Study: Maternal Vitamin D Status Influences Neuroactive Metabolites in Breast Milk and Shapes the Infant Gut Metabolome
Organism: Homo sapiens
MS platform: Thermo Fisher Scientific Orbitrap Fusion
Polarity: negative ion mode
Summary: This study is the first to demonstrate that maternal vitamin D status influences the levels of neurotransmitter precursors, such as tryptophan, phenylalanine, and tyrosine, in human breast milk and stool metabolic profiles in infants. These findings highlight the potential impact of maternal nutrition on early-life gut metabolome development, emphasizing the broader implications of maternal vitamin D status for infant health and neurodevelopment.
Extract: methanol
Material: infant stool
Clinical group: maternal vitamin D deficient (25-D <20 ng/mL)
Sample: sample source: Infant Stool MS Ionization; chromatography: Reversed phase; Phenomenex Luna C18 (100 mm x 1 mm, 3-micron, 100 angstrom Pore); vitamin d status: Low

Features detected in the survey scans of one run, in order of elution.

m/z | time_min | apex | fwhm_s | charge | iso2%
136.8919 | 28.11 | 4.8e4 | 2 | - | -
132.9234 | 28.13 | 5.2e4 | 3 | - | -
112.9855 | 28.13 | 4.7e4 | 8 | - | -
362.9557 | 28.13 | 4.0e4 | 17 | - | -
176.8433 | 28.16 | 2.9e4 | 63 | - | -
318.9685 | 28.16 | 2.2e4 | 5 | - | -
100.9336 | 28.17 | 5.6e4 | 3 | - | -
112.9855 | 28.17 | 3.6e4 | 2 | - | -
362.9566 | 28.17 | 3.4e4 | 8 | - | -
134.8946 | 28.20 | 9.9e4 | 5 | - | -
576.9556 | 28.20 | 5.5e4 | 5 | - | -
362.9823 | 28.20 | 2.7e4 | 11 | - | -
115.9207 | 28.23 | 1.4e5 | 3 | - | -
132.9234 | 28.23 | 5.4e4 | 13 | - | -
112.9855 | 28.23 | 4.6e4 | 5 | - | -
117.0192 | 28.23 | 4.3e4 | 12 | 1 | -
144.9234 | 28.24 | 1.2e5 | 2 | 1 | -
362.9828 | 28.24 | 3.0e4 | 10 | - | -
362.9585 | 28.28 | 2.3e4 | 2 | - | -
115.9207 | 28.30 | 1.0e5 | 3 | - | -
144.9234 | 28.33 | 1.1e5 | 5 | - | -
100.9335 | 28.33 | 1.0e5 | 7 | - | -
362.9834 | 28.33 | 2.9e4 | 2 | - | -
115.9206 | 28.36 | 1.4e5 | 6 | - | -
362.9556 | 28.37 | 3.5e4 | 11 | - | -
134.8946 | 28.38 | 4.2e4 | 2 | - | -
318.9682 | 28.38 | 2.3e4 | 17 | - | -
158.0823 | 28.40 | 7.6e4 | 11 | 1 | -
576.9557 | 28.40 | 6.0e4 | 2 | 1 | -
134.8946 | 28.40 | 5.6e4 | 4 | - | -
617.4817 | 28.40 | 5.2e4 | 7 | - | -
362.9586 | 28.40 | 3.0e4 | 5 | - | -
318.9902 | 28.40 | 2.1e4 | 9 | - | -
493.2242 | 28.40 | 2.1e4 | 2 | - | -
144.9234 | 28.41 | 1.4e5 | 8 | - | -
100.9335 | 28.42 | 1.1e5 | 4 | - | -
362.9819 | 28.42 | 3.5e4 | 6 | - | -
132.9234 | 28.43 | 5.3e4 | 5 | - | -
112.9855 | 28.43 | 4.5e4 | 20 | - | -
117.0192 | 28.43 | 4.1e4 | 16 | - | -
362.9557 | 28.43 | 3.9e4 | 12 | - | -
362.9830 | 28.45 | 3.0e4 | 8 | - | -
202.0716 | 28.49 | 2.1e4 | 8 | - | -
132.9234 | 28.52 | 5.3e4 | 5 | - | -
100.9335 | 28.55 | 1.2e5 | 7 | - | -
362.9557 | 28.58 | 3.7e4 | 5 | - | -
318.9687 | 28.58 | 2.6e4 | 9 | - | -
117.9286 | 28.58 | 2.2e4 | 4 | - | -
576.9557 | 28.59 | 4.3e4 | 3 | - | -
178.8427 | 28.59 | 2.4e4 | 2 | - | -
117.0192 | 28.61 | 3.2e4 | 3 | - | -
355.3214 | 28.62 | 4.5e4 | 17 | - | -
144.9235 | 28.66 | 1.2e5 | 4 | - | -
202.0714 | 28.68 | 2.5e4 | 8 | - | -
100.9335 | 28.68 | 1.0e5 | 8 | - | -
144.9234 | 28.74 | 1.4e5 | 4 | - | -
362.9556 | 28.74 | 4.4e4 | 11 | - | -
112.9855 | 28.74 | 4.1e4 | 6 | 1 | -
362.9823 | 28.74 | 4.0e4 | 8 | - | -
318.9906 | 28.75 | 2.8e4 | 11 | - | -
318.9684 | 28.75 | 2.7e4 | 9 | - | -
117.0192 | 28.79 | 5.4e4 | 8 | 1 | -
362.9558 | 28.79 | 4.4e4 | 7 | - | -
101.9337 | 28.79 | 2.1e4 | 4 | - | -
100.9335 | 28.80 | 1.2e5 | 8 | - | -
132.9234 | 28.80 | 5.5e4 | 16 | - | -
362.9564 | 28.82 | 4.5e4 | 12 | - | -
112.9855 | 28.83 | 3.3e4 | 2 | - | -
318.9692 | 28.86 | 2.9e4 | 9 | - | -
381.3371 | 28.88 | 4.0e4 | 24 | - | -
362.9824 | 28.88 | 3.7e4 | 12 | - | -
202.0715 | 28.88 | 2.5e4 | 5 | - | -
318.9904 | 28.93 | 2.1e4 | 4 | - | -
144.9234 | 28.94 | 1.4e5 | 4 | - | -
100.9335 | 28.95 | 1.1e5 | 2 | - | -
362.9559 | 28.96 | 4.6e4 | 6 | - | -
318.9703 | 28.96 | 2.1e4 | 5 | - | -
471.3326 | 28.97 | 5.1e4 | 5 | 1 | -
100.9335 | 28.97 | 1.1e5 | 5 | - | -
318.9904 | 28.97 | 2.4e4 | 10 | - | -
144.9234 | 29.00 | 1.3e5 | 6 | - | -
132.9234 | 29.00 | 5.6e4 | 3 | - | -
362.9558 | 29.04 | 5.0e4 | 7 | - | -
362.9831 | 29.06 | 4.1e4 | 8 | - | -
100.9335 | 29.06 | 1.1e5 | 2 | - | -
112.9855 | 29.06 | 3.7e4 | 16 | - | -
318.9904 | 29.09 | 2.6e4 | 7 | - | -
100.9335 | 29.11 | 1.2e5 | 7 | - | -
362.9822 | 29.11 | 4.8e4 | 10 | - | -
362.9556 | 29.11 | 4.7e4 | 6 | - | -
318.9681 | 29.12 | 3.2e4 | 6 | - | -
362.9586 | 29.20 | 6.5e4 | 3 | - | -
318.9690 | 29.20 | 4.3e4 | 11 | - | -
115.9206 | 29.22 | 1.4e5 | 2 | - | -
100.9335 | 29.22 | 7.7e4 | 2 | - | -
134.8946 | 29.23 | 1.3e5 | 3 | - | -
136.8916 | 29.23 | 3.7e4 | 4 | - | -
318.9690 | 29.23 | 3.0e4 | 9 | - | -
362.9825 | 29.26 | 5.9e4 | 6 | - | -
132.9234 | 29.26 | 5.9e4 | 4 | - | -
112.9855 | 29.26 | 2.9e4 | 7 | - | -
318.9905 | 29.26 | 2.6e4 | 11 | - | -
101.9336 | 29.26 | 2.3e4 | 8 | - | -
176.8433 | 29.26 | 4.8e4 | 4 | - | -
145.9235 | 29.26 | 2.2e4 | 23 | - | -
362.9560 | 29.28 | 5.3e4 | 9 | - | -
362.9826 | 29.31 | 3.9e4 | 8 | - | -
519.3908 | 29.34 | 8.4e4 | 4 | 1 | -
375.2932 | 29.34 | 6.2e4 | 6 | 1 | -
429.2132 | 29.34 | 5.9e4 | 8 | 1 | -
176.8433 | 29.34 | 5.0e4 | 12 | - | -
353.1634 | 29.34 | 4.9e4 | 8 | 1 | -
381.3371 | 29.34 | 3.6e4 | 6 | - | -
180.8401 | 29.34 | 3.3e4 | 15 | - | -
135.8947 | 29.34 | 2.9e4 | 8 | - | -
255.2330 | 29.34 | 2.9e4 | 5 | 1 | -
178.8430 | 29.35 | 5.0e4 | 19 | - | -
116.9285 | 29.36 | 1.0e5 | 3 | - | -
136.8916 | 29.37 | 7.6e4 | 9 | - | -
178.8404 | 29.37 | 3.5e4 | 15 | - | -
318.9690 | 29.37 | 2.5e4 | 4 | - | -
101.9337 | 29.40 | 2.5e4 | 5 | - | -
362.9555 | 29.41 | 6.7e4 | 13 | - | -
132.9234 | 29.41 | 6.2e4 | 10 | - | -
117.0192 | 29.41 | 4.3e4 | 4 | - | -
362.9828 | 29.41 | 5.2e4 | 9 | - | -
135.8947 | 29.41 | 2.3e4 | 5 | - | -
356.1613 | 29.44 | 2.7e4 | 3 | - | -
318.9687 | 29.44 | 2.5e4 | 6 | - | -
116.9208 | 29.44 | 2.1e4 | 71 | 1 | 24
132.9234 | 29.45 | 5.6e4 | 4 | - | -
116.9285 | 29.47 | 1.1e5 | 4 | - | -
318.9686 | 29.50 | 3.5e4 | 9 | - | -
362.9557 | 29.51 | 6.4e4 | 11 | - | -
362.9586 | 29.51 | 5.1e4 | 4 | - | -
318.9706 | 29.51 | 2.4e4 | 5 | - | -
112.9855 | 29.52 | 3.8e4 | 13 | - | -
101.9337 | 29.52 | 2.3e4 | 8 | - | -
116.9284 | 29.62 | 1.4e5 | 2 | - | -
362.9828 | 29.62 | 6.5e4 | 12 | - | -
318.9905 | 29.62 | 3.2e4 | 16 | - | -
318.9681 | 29.62 | 3.2e4 | 5 | - | -
144.9235 | 29.65 | 1.2e5 | 3 | - | -
136.8916 | 29.65 | 6.1e4 | 8 | - | -
101.9336 | 29.65 | 2.3e4 | 4 | - | -
132.9234 | 29.65 | 6.2e4 | 6 | - | -
117.0192 | 29.65 | 4.0e4 | 2 | - | -
112.9855 | 29.65 | 3.3e4 | 5 | - | -
429.2132 | 29.67 | 7.8e4 | 9 | - | -
101.9336 | 29.68 | 2.2e4 | 7 | - | -
375.2932 | 29.68 | 5.1e4 | 7 | 1 | -
611.5437 | 29.68 | 2.3e4 | 9 | 1 | -
135.8947 | 29.68 | 2.1e4 | 12 | - | -
519.3908 | 29.69 | 6.8e4 | 7 | - | -
281.2486 | 29.69 | 6.0e4 | 5 | - | -
379.1790 | 29.69 | 4.2e4 | 9 | - | -
117.0192 | 29.71 | 4.1e4 | 2 | - | -
362.9563 | 29.74 | 6.9e4 | 11 | 1 | -
617.4818 | 29.74 | 1.3e5 | 2 | 1 | 6
178.8430 | 29.74 | 4.9e4 | 17 | - | -
318.9682 | 29.74 | 4.8e4 | 2 | - | -
318.9702 | 29.74 | 4.0e4 | 2 | - | -
117.9286 | 29.74 | 2.2e4 | 62 | - | -
509.3621 | 29.74 | 2.2e4 | 2 | 1 | 33
112.9855 | 29.74 | 2.2e4 | 14 | - | -
418.9731 | 29.75 | 2.6e4 | 8 | - | -
144.9234 | 29.76 | 1.4e5 | 3 | - | -
134.8946 | 29.79 | 1.4e5 | 4 | - | -
134.8945 | 29.85 | 7.6e4 | 2 | - | -
100.9335 | 29.87 | 9.1e4 | 6 | - | -
362.9819 | 29.89 | 3.6e4 | 4 | - | -
362.9560 | 29.90 | 6.0e4 | 11 | - | -
100.9335 | 29.90 | 9.3e4 | 4 | - | -
362.9827 | 29.91 | 5.0e4 | 4 | - | -
100.9336 | 29.96 | 9.4e4 | 4 | - | -
144.9234 | 29.97 | 1.3e5 | 8 | - | -
576.9557 | 29.99 | 9.9e4 | 2 | - | -
617.4817 | 29.99 | 8.9e4 | 4 | - | -
362.9826 | 29.99 | 6.8e4 | 12 | - | -
471.2421 | 29.99 | 5.9e4 | 3 | 1 | -
176.8433 | 29.99 | 4.5e4 | 31 | - | -
582.5099 | 29.99 | 2.4e4 | 2 | 1 | -
509.3619 | 29.99 | 2.2e4 | 4 | - | -
100.9335 | 29.99 | 1.0e5 | 5 | - | -
362.9556 | 29.99 | 7.4e4 | 11 | - | -
296.9777 | 29.99 | 4.9e4 | 13 | - | -
576.9557 | 30.05 | 8.8e4 | 3 | 1 | -
418.9731 | 30.05 | 3.0e4 | 3 | - | -
407.1892 | 30.05 | 3.0e4 | 8 | - | -
318.9648 | 30.05 | 2.3e4 | 6 | - | -
100.9335 | 30.07 | 9.5e4 | 5 | - | -
116.9284 | 30.10 | 1.4e5 | 9 | - | -
144.9234 | 30.10 | 1.3e5 | 6 | - | -
318.9687 | 30.12 | 4.5e4 | 15 | - | -
100.9335 | 30.13 | 1.4e5 | 7 | - | -
362.9827 | 30.17 | 5.7e4 | 7 | - | -
134.8947 | 30.17 | 5.0e4 | 3 | - | -
362.9557 | 30.19 | 8.1e4 | 9 | 1 | -
101.9336 | 30.19 | 2.4e4 | 5 | - | -
117.0192 | 30.20 | 4.0e4 | 2 | - | -
